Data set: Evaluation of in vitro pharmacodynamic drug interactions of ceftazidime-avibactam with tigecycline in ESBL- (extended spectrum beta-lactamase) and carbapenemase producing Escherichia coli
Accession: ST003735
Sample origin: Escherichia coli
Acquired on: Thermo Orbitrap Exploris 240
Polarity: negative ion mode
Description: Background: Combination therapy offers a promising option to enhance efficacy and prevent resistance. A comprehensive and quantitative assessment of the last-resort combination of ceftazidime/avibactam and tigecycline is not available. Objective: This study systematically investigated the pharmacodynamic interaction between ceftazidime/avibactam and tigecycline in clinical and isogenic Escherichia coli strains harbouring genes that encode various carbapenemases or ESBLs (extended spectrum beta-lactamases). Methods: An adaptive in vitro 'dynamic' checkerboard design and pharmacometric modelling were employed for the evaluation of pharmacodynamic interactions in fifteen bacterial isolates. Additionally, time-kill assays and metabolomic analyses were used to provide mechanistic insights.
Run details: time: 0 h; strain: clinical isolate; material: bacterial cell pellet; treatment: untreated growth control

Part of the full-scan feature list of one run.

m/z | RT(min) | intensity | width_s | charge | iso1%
70.3127 | 0.76 | 2.6e5 | 4 | - | -
63.8083 | 0.76 | 2.6e5 | 3 | - | -
535.4737 | 0.76 | 2.6e5 | 4 | - | -
444.3332 | 0.76 | 1.9e5 | 4 | - | -
397.2273 | 0.77 | 9.0e5 | 4 | - | -
199.1341 | 0.77 | 7.0e5 | 3 | - | -
349.2056 | 0.77 | 5.5e5 | 5 | - | -
206.1188 | 0.77 | 5.4e5 | 3 | - | -
225.1498 | 0.77 | 5.1e5 | 5 | - | -
567.5358 | 0.77 | 4.5e5 | 4 | - | -
628.4693 | 0.77 | 3.1e5 | 5 | - | -
63.3049 | 0.77 | 2.7e5 | 5 | - | -
367.2133 | 0.77 | 2.1e5 | 3 | - | -
347.2082 | 0.77 | 2.0e5 | 7 | - | -
507.4420 | 0.77 | 1.9e5 | 3 | - | -
337.2365 | 0.77 | 1.9e5 | 6 | - | -
391.2525 | 0.77 | 1.6e5 | 3 | - | -
509.4578 | 0.78 | 9.4e5 | 4 | 1 | 34
169.0872 | 0.78 | 6.8e5 | 6 | - | -
179.1079 | 0.78 | 3.8e5 | 5 | - | -
285.1709 | 0.78 | 3.0e5 | 8 | - | -
233.0821 | 0.78 | 3.0e5 | 5 | - | -
197.1185 | 0.78 | 2.4e5 | 8 | - | -
417.2510 | 0.78 | 1.7e5 | 6 | - | -
291.2002 | 0.79 | 1.5e6 | 6 | 1 | 20
323.1687 | 0.79 | 3.0e5 | 6 | - | -
255.2477 | 0.79 | 3.0e5 | 4 | - | -
283.1554 | 0.79 | 2.8e5 | 4 | - | -
301.1660 | 0.79 | 2.7e5 | 11 | - | -
79.9438 | 0.81 | 1.7e6 | 3 | - | -
251.2018 | 0.81 | 1.6e6 | 5 | 1 | 21
249.1862 | 0.81 | 1.4e6 | 4 | 1 | 19
83.0584 | 0.81 | 8.5e5 | 3 | - | -
277.1847 | 0.81 | 7.7e5 | 4 | - | -
247.1705 | 0.81 | 3.9e5 | 7 | - | -
201.0140 | 0.81 | 3.5e5 | 5 | - | -
113.0608 | 0.81 | 2.6e5 | 6 | - | -
481.4267 | 0.81 | 2.6e5 | 3 | - | -
337.1846 | 0.81 | 2.3e5 | 6 | - | -
311.2594 | 0.81 | 2.1e5 | 6 | - | -
313.2750 | 0.81 | 2.1e5 | 6 | - | -
759.4809 | 0.81 | 1.9e5 | 9 | - | -
771.5174 | 0.82 | 9.8e5 | 6 | 1 | 39
101.0609 | 0.82 | 8.4e5 | 16 | - | -
743.4865 | 0.82 | 8.1e5 | 5 | 1 | 47
82.8345 | 0.82 | 7.0e5 | 5 | - | -
705.4706 | 0.82 | 5.8e5 | 5 | 1 | 47
307.1586 | 0.82 | 5.7e5 | 4 | - | -
707.4863 | 0.82 | 4.5e5 | 4 | - | -
286.2026 | 0.82 | 4.2e5 | 4 | - | -
85.9491 | 0.82 | 3.6e5 | 6 | - | -
83.1699 | 0.82 | 3.2e5 | 4 | - | -
309.1531 | 0.82 | 2.9e5 | 3 | - | -
82.9459 | 0.82 | 2.8e5 | 5 | - | -
741.4709 | 0.82 | 1.9e5 | 6 | - | -
226.1814 | 0.82 | 1.9e5 | 4 | - | -
421.2449 | 0.82 | 1.4e5 | 4 | - | -
665.4396 | 0.83 | 2.3e6 | 5 | 1 | 42
722.5069 | 0.83 | 1.6e6 | 5 | 1 | 30
295.2279 | 0.83 | 1.4e6 | 5 | 1 | 30
299.2591 | 0.83 | 9.2e5 | 4 | 1 | 21
789.5280 | 0.83 | 8.4e5 | 6 | 1 | 50
761.5331 | 0.83 | 8.1e5 | 6 | 1 | 38
663.4237 | 0.83 | 8.1e5 | 4 | 1 | 38
223.1705 | 0.83 | 7.9e5 | 3 | - | -
759.5175 | 0.83 | 6.3e5 | 6 | 1 | 62
731.4862 | 0.83 | 6.0e5 | 6 | 1 | 55
80.0553 | 0.83 | 5.5e5 | 4 | - | -
293.2124 | 0.83 | 5.4e5 | 5 | - | -
211.1705 | 0.83 | 5.3e5 | 5 | - | -
283.2281 | 0.83 | 4.2e5 | 5 | - | -
689.4394 | 0.83 | 3.5e5 | 4 | - | -
79.7198 | 0.83 | 2.3e5 | 4 | - | -
255.1602 | 0.83 | 2.2e5 | 6 | - | -
77.0531 | 0.83 | 1.4e5 | 3 | - | -
787.5488 | 0.83 | 1.2e5 | 3 | - | -
735.4812 | 0.84 | 1.1e6 | 5 | 1 | 36
763.5127 | 0.84 | 1.1e6 | 6 | 1 | 49
761.4974 | 0.84 | 1.0e6 | 4 | 1 | 34
255.1968 | 0.84 | 7.8e5 | 4 | - | -
285.1345 | 0.84 | 3.3e5 | 5 | - | -
345.2289 | 0.84 | 1.9e5 | 8 | - | -
76.8291 | 0.84 | 1.7e5 | 4 | - | -
195.1392 | 0.85 | 1.9e6 | 3 | 1 | 14
257.1396 | 0.85 | 1.8e6 | 2 | 1 | 13
271.2280 | 0.85 | 1.8e6 | 3 | 1 | 16
155.0715 | 0.85 | 8.3e5 | 4 | - | -
267.1967 | 0.85 | 3.6e5 | 4 | - | -
99.0452 | 0.85 | 3.1e5 | 5 | - | -
313.2386 | 0.85 | 2.7e5 | 6 | - | -
363.2031 | 0.85 | 2.7e5 | 5 | - | -
637.4081 | 0.85 | 2.4e5 | 4 | - | -
317.1609 | 0.85 | 1.8e5 | 8 | - | -
283.1916 | 0.85 | 1.8e5 | 4 | - | -
285.2073 | 0.85 | 1.6e5 | 3 | - | -
251.1291 | 0.85 | 1.6e5 | 4 | - | -
325.1662 | 0.85 | 1.4e5 | 4 | - | -
243.1966 | 0.86 | 1.1e6 | 3 | - | -
277.1446 | 0.86 | 8.9e5 | 2 | - | -
362.2918 | 0.86 | 8.0e5 | 4 | - | -
113.0609 | 0.86 | 6.4e5 | 3 | - | -
317.2123 | 0.86 | 4.8e5 | 4 | - | -
229.1810 | 0.86 | 4.6e5 | 2 | - | -
183.1392 | 0.86 | 4.3e5 | 4 | - | -
241.1447 | 0.86 | 4.0e5 | 4 | - | -
315.1967 | 0.86 | 3.7e5 | 4 | - | -
297.1709 | 0.86 | 3.3e5 | 4 | - | -
257.2122 | 0.86 | 3.3e5 | 2 | - | -
333.2075 | 0.86 | 3.0e5 | 7 | - | -
263.1653 | 0.86 | 3.0e5 | 4 | - | -
241.1083 | 0.86 | 2.9e5 | 2 | - | -
253.1812 | 0.86 | 2.6e5 | 4 | - | -
255.1240 | 0.86 | 2.6e5 | 4 | - | -
305.1606 | 0.86 | 2.4e5 | 4 | - | -
298.0248 | 0.86 | 2.1e5 | 4 | - | -
229.1446 | 0.86 | 2.0e5 | 4 | - | -
303.1813 | 0.86 | 1.6e5 | 6 | - | -
289.1658 | 0.86 | 1.5e5 | 4 | - | -
243.1239 | 0.86 | 1.4e5 | 2 | - | -
245.1397 | 0.86 | 1.3e5 | 2 | - | -
275.1498 | 0.86 | 9.9e4 | 5 | - | -
223.7986 | 0.86 | 9.7e4 | 4 | - | -
236.1055 | 0.87 | 2.0e6 | 2 | 1 | 11
221.1548 | 0.87 | 1.3e6 | 2 | 1 | 18
241.1811 | 0.87 | 9.3e5 | 2 | - | -
209.1548 | 0.87 | 7.1e5 | 4 | 1 | 15
307.1549 | 0.87 | 6.0e5 | 2 | - | -
269.1396 | 0.87 | 5.3e5 | 4 | - | -
712.4917 | 0.87 | 5.2e5 | 9 | 1 | 44
329.1527 | 0.87 | 4.9e5 | 3 | - | -
740.5232 | 0.87 | 4.2e5 | 7 | - | -
169.1236 | 0.87 | 3.7e5 | 3 | - | -
227.1654 | 0.87 | 3.2e5 | 4 | - | -
469.3651 | 0.87 | 3.2e5 | 3 | - | -
315.2544 | 0.87 | 2.8e5 | 13 | - | -
281.1760 | 0.87 | 2.5e5 | 6 | - | -
356.1719 | 0.87 | 2.1e5 | 2 | - | -
710.4756 | 0.87 | 2.0e5 | 6 | 1 | 34
331.1500 | 0.87 | 1.6e5 | 2 | - | -
259.1551 | 0.87 | 1.6e5 | 3 | - | -
231.1603 | 0.87 | 1.6e5 | 3 | - | -
265.1810 | 0.87 | 1.4e5 | 6 | - | -
121.0296 | 0.87 | 1.3e5 | 15 | - | -
213.1134 | 0.87 | 8.7e4 | 3 | - | -
283.2561 | 0.87 | 8.2e4 | 4 | - | -
509.2886 | 0.88 | 2.1e6 | 3 | 1 | 29
143.1079 | 0.88 | 1.5e6 | 3 | - | -
483.2730 | 0.88 | 1.1e6 | 3 | 1 | 22
348.2760 | 0.88 | 9.6e5 | 3 | - | -
213.1498 | 0.88 | 5.3e5 | 6 | - | -
424.2476 | 0.88 | 5.2e5 | 3 | - | -
215.1654 | 0.88 | 4.9e5 | 3 | - | -
464.2787 | 0.88 | 4.5e5 | 3 | - | -
155.1079 | 0.88 | 3.2e5 | 3 | - | -
270.2077 | 0.88 | 2.5e5 | 3 | - | -
266.0784 | 0.88 | 2.5e5 | 6 | - | -
173.1185 | 0.88 | 2.3e5 | 4 | - | -
201.1498 | 0.88 | 2.3e5 | 3 | - | -
315.1816 | 0.88 | 2.0e5 | 6 | - | -
271.1665 | 0.88 | 2.0e5 | 4 | - | -
201.1135 | 0.88 | 1.7e5 | 3 | - | -
163.0766 | 0.88 | 1.2e5 | 4 | - | -
455.2415 | 0.88 | 1.0e5 | 3 | - | -
387.2759 | 0.88 | 8.8e4 | 18 | - | -
481.2575 | 0.89 | 2.0e6 | 3 | 1 | 25
634.4452 | 0.89 | 1.7e6 | 6 | 1 | 35
632.4293 | 0.89 | 9.8e5 | 4 | 1 | 34
253.1447 | 0.89 | 9.5e5 | 3 | 1 | 14
275.1403 | 0.89 | 7.1e5 | 3 | - | -
249.1133 | 0.89 | 5.2e5 | 3 | - | -
342.2402 | 0.89 | 5.2e5 | 3 | 1 | 17
728.5229 | 0.89 | 5.0e5 | 9 | - | -
674.4762 | 0.89 | 4.8e5 | 8 | 1 | 46
658.4450 | 0.89 | 4.1e5 | 4 | 1 | 35
704.4868 | 0.89 | 3.9e5 | 6 | 1 | 47
320.2445 | 0.89 | 3.6e5 | 3 | - | -
730.5027 | 0.89 | 2.8e5 | 6 | 1 | 49
165.0228 | 0.89 | 2.8e5 | 3 | - | -
177.0923 | 0.89 | 2.5e5 | 4 | - | -
676.4926 | 0.89 | 2.3e5 | 6 | - | -
416.3752 | 0.89 | 2.3e5 | 3 | - | -
606.4140 | 0.89 | 2.2e5 | 5 | 1 | 29
134.8649 | 0.89 | 2.0e5 | 13 | - | -
169.0984 | 0.89 | 2.0e5 | 8 | - | -
186.1137 | 0.89 | 1.9e5 | 4 | - | -
187.1342 | 0.89 | 1.9e5 | 3 | - | -
185.1185 | 0.89 | 1.7e5 | 3 | - | -
648.4605 | 0.89 | 1.4e5 | 6 | - | -
319.1300 | 0.89 | 1.2e5 | 3 | - | -
134.8663 | 0.89 | 1.1e5 | 11 | - | -
181.0773 | 0.89 | 9.7e4 | 6 | - | -
200.9996 | 0.89 | 9.3e4 | 4 | - | -
299.1613 | 0.89 | 9.2e4 | 3 | - | -
738.5072 | 0.89 | 8.9e4 | 8 | - | -
191.1079 | 0.89 | 8.2e4 | 3 | - | -
76.4999 | 0.90 | 1.4e6 | 8 | - | -
700.4915 | 0.90 | 6.1e5 | 9 | 1 | 36
79.3906 | 0.90 | 4.5e5 | 9 | - | -
76.6114 | 0.90 | 4.4e5 | 8 | - | -
732.5182 | 0.90 | 3.1e5 | 5 | 1 | 33
758.5331 | 0.90 | 2.2e5 | 6 | - | -
76.2760 | 0.90 | 2.1e5 | 7 | - | -
76.4993 | 0.90 | 2.1e5 | 9 | - | -
123.9022 | 0.90 | 2.1e5 | 10 | - | -
390.1806 | 0.90 | 1.7e5 | 4 | - | -
378.2171 | 0.90 | 1.7e5 | 3 | - | -
306.0767 | 0.90 | 1.6e5 | 6 | - | -
788.5076 | 0.90 | 1.6e5 | 4 | - | -
79.5021 | 0.90 | 1.4e5 | 8 | - | -
745.5580 | 0.90 | 1.2e5 | 7 | - | -
73.6093 | 0.90 | 1.2e5 | 4 | - | -
215.0927 | 0.90 | 9.0e4 | 4 | - | -
685.4638 | 0.90 | 8.4e4 | 4 | - | -
141.0171 | 0.91 | 9.6e5 | 4 | - | -
79.6145 | 0.91 | 3.2e5 | 6 | - | -
125.9004 | 0.91 | 9.6e4 | 7 | - | -
133.0143 | 0.91 | 8.2e4 | 7 | - | -
691.5110 | 0.92 | 5.1e5 | 8 | 1 | 22
79.9438 | 0.92 | 4.1e5 | 4 | - | -
201.0257 | 0.92 | 4.1e5 | 6 | - | -
191.0199 | 0.92 | 2.4e5 | 6 | - | -
729.5263 | 0.92 | 2.2e5 | 9 | - | -
217.0032 | 0.92 | 2.2e5 | 5 | - | -
102.0561 | 0.92 | 1.4e5 | 14 | - | -
415.3071 | 0.92 | 1.3e5 | 15 | - | -
677.4953 | 0.92 | 9.1e4 | 4 | - | -
82.5052 | 0.92 | 8.8e4 | 8 | - | -
199.1090 | 0.92 | 8.7e4 | 30 | - | -
271.1300 | 0.92 | 8.1e4 | 4 | - | -
156.9910 | 0.93 | 3.0e5 | 23 | - | -
376.1651 | 0.94 | 5.7e5 | 6 | 1 | 21
83.0584 | 0.94 | 2.8e5 | 4 | - | -
341.1913 | 0.94 | 1.3e5 | 6 | - | -
697.5554 | 0.94 | 1.1e5 | 3 | 1 | 41
249.1358 | 0.95 | 3.5e5 | 13 | 1 | 17
730.5391 | 0.95 | 2.6e5 | 9 | 1 | 45
96.9697 | 0.95 | 8.5e4 | 6 | - | -
641.0904 | 0.96 | 8.4e4 | 23 | - | -
340.1881 | 0.97 | 7.4e5 | 7 | - | -
403.1840 | 0.98 | 1.6e5 | 14 | 1 | 21
314.2087 | 0.98 | 1.3e5 | 4 | - | -
61.0182 | 0.99 | 2.2e6 | 5 | - | -
163.0403 | 0.99 | 1.1e5 | 8 | - | -
61.9884 | 1.00 | 1.6e6 | 8 | - | -
137.1047 | 1.00 | 1.1e5 | 39 | - | -
233.1046 | 1.01 | 8.2e4 | 4 | - | -
134.8948 | 1.02 | 8.1e5 | 9 | - | -
253.1447 | 1.05 | 4.3e5 | 4 | - | -
249.1134 | 1.05 | 2.4e5 | 3 | 1 | 21
187.1342 | 1.05 | 1.1e5 | 4 | - | -
277.1229 | 1.07 | 9.0e4 | 5 | - | -
136.8921 | 1.09 | 3.2e5 | 4 | - | -
134.8948 | 1.10 | 1.1e6 | 11 | - | -
135.8949 | 1.10 | 1.4e5 | 16 | - | -
133.9919 | 1.10 | 8.7e4 | 41 | - | -
101.0609 | 1.14 | 5.0e5 | 13 | - | -
136.8918 | 1.15 | 3.4e5 | 8 | - | -
111.0201 | 1.16 | 1.3e6 | 3 | - | -
171.8321 | 1.16 | 1.1e5 | 9 | - | -
106.0412 | 1.17 | 7.0e5 | 4 | - | -
169.8338 | 1.17 | 3.2e5 | 9 | - | -
158.1269 | 1.19 | 4.1e5 | 4 | - | -
167.8369 | 1.19 | 3.5e5 | 9 | - | -
352.2135 | 1.19 | 3.1e5 | 39 | - | -
235.1215 | 1.19 | 1.3e5 | 37 | 1 | 19
239.0599 | 1.19 | 1.2e5 | 23 | - | -
109.0409 | 1.20 | 5.3e5 | 2 | - | -
107.0365 | 1.20 | 2.9e5 | 3 | - | -
145.0522 | 1.20 | 2.8e5 | 3 | - | -
132.0569 | 1.20 | 2.6e5 | 2 | - | -
107.0445 | 1.20 | 2.5e5 | 2 | - | -
124.0518 | 1.20 | 2.3e5 | 2 | - | -
130.0412 | 1.20 | 1.9e5 | 2 | - | -
105.0459 | 1.20 | 1.2e5 | 4 | - | -
123.0566 | 1.20 | 1.1e5 | 2 | - | -
148.0518 | 1.20 | 1.0e5 | 4 | - | -
230.9826 | 1.20 | 9.8e4 | 13 | - | -
338.1978 | 1.20 | 9.5e4 | 8 | - | -
65.9986 | 1.20 | 9.3e4 | 3 | - | -
134.0362 | 1.20 | 9.0e4 | 2 | - | -
160.9357 | 1.22 | 8.3e4 | 8 | - | -
79.6145 | 1.22 | 8.0e4 | 2 | - | -
194.9060 | 1.23 | 2.2e5 | 7 | - | -
100.9337 | 1.24 | 3.3e5 | 16 | - | -
116.9287 | 1.25 | 1.3e6 | 3 | - | -
97.0408 | 1.25 | 5.3e5 | 4 | - | -
688.4524 | 1.25 | 9.7e4 | 6 | - | -
796.5104 | 1.25 | 8.9e4 | 10 | - | -
172.9581 | 1.26 | 8.5e5 | 11 | - | -
253.1115 | 1.26 | 2.2e5 | 4 | - | -
208.9348 | 1.26 | 1.7e5 | 11 | - | -
239.1263 | 1.26 | 1.4e5 | 4 | - | -
701.4930 | 1.27 | 4.0e5 | 21 | - | -
196.9945 | 1.27 | 3.7e5 | 13 | - | -
79.6145 | 1.27 | 1.6e5 | 7 | - | -
156.0015 | 1.27 | 1.6e5 | 21 | - | -
688.5307 | 1.27 | 1.1e5 | 9 | - | -
675.4791 | 1.27 | 1.0e5 | 7 | - | -
741.5267 | 1.27 | 1.0e5 | 14 | - | -
173.9576 | 1.27 | 9.9e4 | 11 | - | -
96.9697 | 1.27 | 9.0e4 | 7 | - | -
363.1849 | 1.27 | 8.4e4 | 5 | - | -
179.0383 | 1.28 | 4.7e5 | 19 | - | -
130.9443 | 1.28 | 2.2e5 | 14 | - | -
154.9476 | 1.28 | 2.1e5 | 12 | - | -
293.1798 | 1.28 | 1.9e5 | 6 | - | -
233.9244 | 1.28 | 1.3e5 | 13 | - | -
311.9019 | 1.28 | 9.9e4 | 9 | - | -
452.2788 | 1.28 | 8.7e4 | 14 | - | -
136.0518 | 1.30 | 3.9e5 | 6 | - | -
99.0201 | 1.30 | 3.6e5 | 4 | - | -
69.0095 | 1.30 | 3.0e5 | 4 | - | -
149.0470 | 1.30 | 2.1e5 | 4 | - | -
353.2008 | 1.30 | 1.8e5 | 22 | - | -
379.2528 | 1.30 | 1.3e5 | 19 | - | -
257.9609 | 1.30 | 1.3e5 | 7 | - | -
166.9839 | 1.30 | 1.1e5 | 16 | - | -
249.1498 | 1.30 | 1.1e5 | 13 | - | -
146.0362 | 1.30 | 8.0e4 | 5 | - | -
265.1481 | 1.31 | 8.9e5 | 21 | - | -
119.0171 | 1.31 | 6.6e5 | 22 | - | -
256.9613 | 1.31 | 5.9e5 | 11 | - | -
292.8917 | 1.31 | 3.9e5 | 11 | - | -
310.9023 | 1.31 | 3.0e5 | 11 | - | -
328.1688 | 1.31 | 2.4e5 | 12 | - | -
351.2214 | 1.31 | 2.2e5 | 15 | 1 | 22
221.0309 | 1.31 | 1.2e5 | 12 | - | -
337.2059 | 1.31 | 1.1e5 | 21 | - | -
116.9287 | 1.32 | 1.6e6 | 5 | - | -
125.0358 | 1.32 | 1.3e6 | 13 | - | -
232.9249 | 1.32 | 7.9e5 | 12 | - | -
185.1549 | 1.32 | 3.0e5 | 24 | - | -
309.1749 | 1.32 | 2.0e5 | 9 | - | -
193.0232 | 1.32 | 1.1e5 | 10 | - | -
280.9976 | 1.32 | 8.7e4 | 10 | - | -
339.2003 | 1.33 | 2.1e6 | 17 | 1 | 20
91.0302 | 1.33 | 2.0e6 | 2 | 1 | 5
92.0255 | 1.33 | 1.9e6 | 2 | - | -
131.0364 | 1.33 | 1.8e6 | 2 | - | -
109.0408 | 1.33 | 1.7e6 | 2 | - | -
133.0521 | 1.33 | 1.6e6 | 2 | - | -
130.0412 | 1.33 | 1.3e6 | 2 | - | -
118.0412 | 1.33 | 1.2e6 | 2 | - | -
120.0568 | 1.33 | 1.2e6 | 2 | - | -
132.0569 | 1.33 | 1.2e6 | 2 | - | -
163.0627 | 1.33 | 1.1e6 | 2 | - | -
124.0518 | 1.33 | 1.1e6 | 2 | - | -
186.0787 | 1.33 | 1.1e6 | 2 | 1 | 7
147.0678 | 1.33 | 9.9e5 | 2 | - | -
68.0142 | 1.33 | 9.6e5 | 2 | - | -
121.0521 | 1.33 | 9.4e5 | 2 | - | -
159.0678 | 1.33 | 7.8e5 | 2 | - | -
90.0098 | 1.33 | 6.2e5 | 4 | - | -
67.0302 | 1.33 | 6.0e5 | 2 | - | -
116.0255 | 1.33 | 6.0e5 | 3 | - | -
122.0361 | 1.33 | 5.9e5 | 4 | - | -
82.0411 | 1.33 | 5.8e5 | 4 | - | -
66.0098 | 1.33 | 5.7e5 | 4 | - | -
65.9986 | 1.33 | 5.5e5 | 4 | - | -
148.0518 | 1.33 | 5.3e5 | 4 | - | -
104.0256 | 1.33 | 4.9e5 | 5 | - | -
105.0460 | 1.33 | 4.6e5 | 5 | - | -
134.0361 | 1.33 | 4.5e5 | 2 | - | -
96.0568 | 1.33 | 4.3e5 | 4 | - | -
82.0299 | 1.33 | 4.2e5 | 2 | - | -
138.0674 | 1.33 | 3.8e5 | 4 | - | -
150.0674 | 1.33 | 3.6e5 | 5 | - | -
108.0204 | 1.33 | 3.5e5 | 6 | - | -
144.0569 | 1.33 | 3.5e5 | 4 | - | -
123.0565 | 1.33 | 3.5e5 | 3 | - | -
135.0678 | 1.33 | 3.1e5 | 4 | - | -
95.0252 | 1.33 | 3.1e5 | 4 | - | -
161.0835 | 1.33 | 3.0e5 | 7 | - | -
110.0361 | 1.33 | 3.0e5 | 5 | - | -
79.0302 | 1.33 | 2.9e5 | 4 | - | -
177.0783 | 1.33 | 2.8e5 | 2 | - | -
158.0474 | 1.33 | 2.4e5 | 4 | - | -
66.0179 | 1.33 | 2.1e5 | 4 | - | -
146.0725 | 1.33 | 2.1e5 | 4 | - | -
160.0630 | 1.33 | 2.0e5 | 4 | - | -
143.0365 | 1.33 | 1.8e5 | 3 | - | -
134.0725 | 1.33 | 1.7e5 | 6 | - | -
81.0459 | 1.33 | 1.7e5 | 3 | - | -
713.9959 | 1.33 | 1.7e5 | 21 | - | -
121.0409 | 1.33 | 1.7e5 | 4 | - | -
119.0363 | 1.33 | 1.6e5 | 6 | - | -
165.0784 | 1.33 | 1.5e5 | 6 | - | -
108.0568 | 1.33 | 1.4e5 | 6 | - | -
148.0631 | 1.33 | 1.4e5 | 6 | - | -
114.9364 | 1.33 | 1.4e5 | 4 | - | -
164.0467 | 1.33 | 1.2e5 | 8 | - | -
191.0941 | 1.33 | 1.2e5 | 4 | - | -
137.0358 | 1.33 | 1.1e5 | 6 | - | -
218.1049 | 1.33 | 1.1e5 | 14 | - | -
298.1298 | 1.33 | 1.0e5 | 24 | - | -
112.0172 | 1.33 | 9.4e4 | 19 | - | -
96.0092 | 1.33 | 8.5e4 | 8 | - | -
334.9388 | 1.34 | 1.5e5 | 10 | - | -
397.2272 | 1.34 | 1.2e5 | 17 | - | -
171.1393 | 1.35 | 5.6e5 | 26 | - | -
